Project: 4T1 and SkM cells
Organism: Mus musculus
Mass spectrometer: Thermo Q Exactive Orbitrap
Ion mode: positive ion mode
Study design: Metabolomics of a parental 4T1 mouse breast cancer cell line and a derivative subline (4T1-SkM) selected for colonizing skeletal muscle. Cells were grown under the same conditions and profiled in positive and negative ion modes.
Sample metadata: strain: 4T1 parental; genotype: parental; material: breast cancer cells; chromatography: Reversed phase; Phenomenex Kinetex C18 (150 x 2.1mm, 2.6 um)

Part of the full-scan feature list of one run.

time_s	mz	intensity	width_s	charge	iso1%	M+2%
187	200.184	1.8e3	7	-	-	-
187	137.115	1.7e3	9	-	-	-
187	256.152	1.7e3	21	-	-	-
188	91.006	9.7e3	6	-	-	-
188	169.088	1.5e3	8	-	-	-
188	114.066	2.2e4	12	-	-	-
188	74.071	1.1e4	5	-	-	-
188	124.923	4.1e3	8	-	-	-
188	85.076	3.6e3	4	-	-	-
188	84.911	3.0e3	4	-	-	-
188	106.039	2.6e3	14	-	-	-
188	117.102	2.6e3	4	-	-	-
188	99.092	2.1e3	2	-	-	-
188	159.028	1.7e3	5	-	-	-
188	399.308	1.6e3	3	-	-	-
188	169.134	1.4e3	14	-	-	-
189	137.046	1.3e4	24	-	-	-
189	112.087	5.1e3	4	-	-	-
189	98.071	3.7e3	21	-	-	-
189	81.988	2.7e3	17	-	-	-
189	478.835	2.1e3	8	-	-	-
189	305.172	2.0e3	8	-	-	-
189	763.596	2.0e3	4	-	-	-
189	268.263	1.7e3	8	-	-	-
189	459.301	1.4e3	3	-	-	-
189	231.120	2.1e3	7	-	-	-
189	254.247	1.6e3	4	-	-	-
190	190.912	8.3e3	10	-	-	-
190	277.105	1.9e3	9	-	-	-
190	126.093	1.8e3	11	-	-	-
190	438.378	1.4e3	7	-	-	-
190	103.075	3.4e3	46	-	-	-
191	307.188	2.2e3	8	-	-	-
191	129.139	1.5e3	4	-	-	-
191	253.178	1.3e3	7	-	-	-
191	84.057	1.5e4	4	-	-	-
191	158.118	1.5e3	5	-	-	-
191	224.992	1.5e3	3	-	-	-
192	214.180	3.6e3	15	-	-	-
192	75.063	1.7e3	9	-	-	-
192	124.039	1.4e3	16	-	-	-
192	132.534	1.4e3	6	-	-	-
192	186.987	1.4e3	9	-	-	-
192	146.980	1.5e5	17	1	4	-
192	136.022	3.1e4	90	1	9	-
192	167.154	9.3e3	17	-	-	-
192	144.138	8.7e3	67	-	-	-
192	103.955	8.1e3	26	-	-	-
192	172.152	6.7e3	55	-	-	-
192	105.954	5.1e3	4	-	-	-
192	225.196	4.8e3	4	-	-	-
192	326.887	4.6e3	17	-	-	-
192	260.897	2.7e3	5	-	-	-
192	414.214	2.6e3	4	-	-	-
192	382.316	2.4e3	3	-	-	-
192	128.082	2.3e3	13	-	-	-
192	134.530	1.8e3	10	-	-	-
192	198.185	1.7e3	4	-	-	-
192	114.128	1.6e3	5	-	-	-
192	340.348	1.6e3	7	-	-	-
192	367.376	1.5e3	6	-	-	-
192	144.081	1.5e3	5	-	-	-
192	106.086	1.4e3	5	-	-	-
192	247.166	1.4e3	7	-	-	-
193	79.990	2.8e4	14	-	-	-
194	84.057	1.3e4	4	-	-	-
194	109.522	2.2e3	10	-	-	-
194	104.024	1.9e3	6	-	-	-
194	194.118	1.5e3	6	-	-	-
194	94.053	7.6e3	2	-	-	-
194	100.063	6.2e3	3	-	-	-
194	68.050	2.9e3	5	-	-	-
195	102.075	3.4e4	3	-	-	-
195	492.302	2.1e3	16	-	-	-
195	91.006	7.8e3	10	-	-	-
195	121.023	2.6e3	6	-	-	-
195	666.603	1.9e3	4	-	-	-
195	377.326	1.9e3	22	-	-	-
195	364.357	1.5e3	6	-	-	-
196	74.096	2.0e5	24	-	-	-
196	334.295	1.6e5	14	1	20	3
196	284.294	9.3e3	3	-	-	-
196	102.128	6.8e3	27	-	-	-
196	356.277	3.6e3	7	-	-	-
196	89.071	2.1e3	9	-	-	-
196	194.096	2.0e3	7	-	-	-
196	466.373	1.6e3	5	-	-	-
196	73.028	1.5e3	5	-	-	-
196	165.983	1.4e3	3	-	-	-
196	98.079	1.4e3	5	-	-	-
196	394.352	1.3e3	12	-	-	-
196	310.310	3.7e4	3	1	19	-
196	111.092	3.3e3	12	-	-	-
196	349.177	2.9e3	7	-	-	-
196	167.101	2.1e3	24	-	-	-
196	744.588	1.6e3	6	-	-	-
196	453.167	1.6e3	7	-	-	-
196	97.040	1.5e3	6	-	-	-
197	179.093	1.8e4	3	-	-	-
197	100.063	9.2e3	4	-	-	-
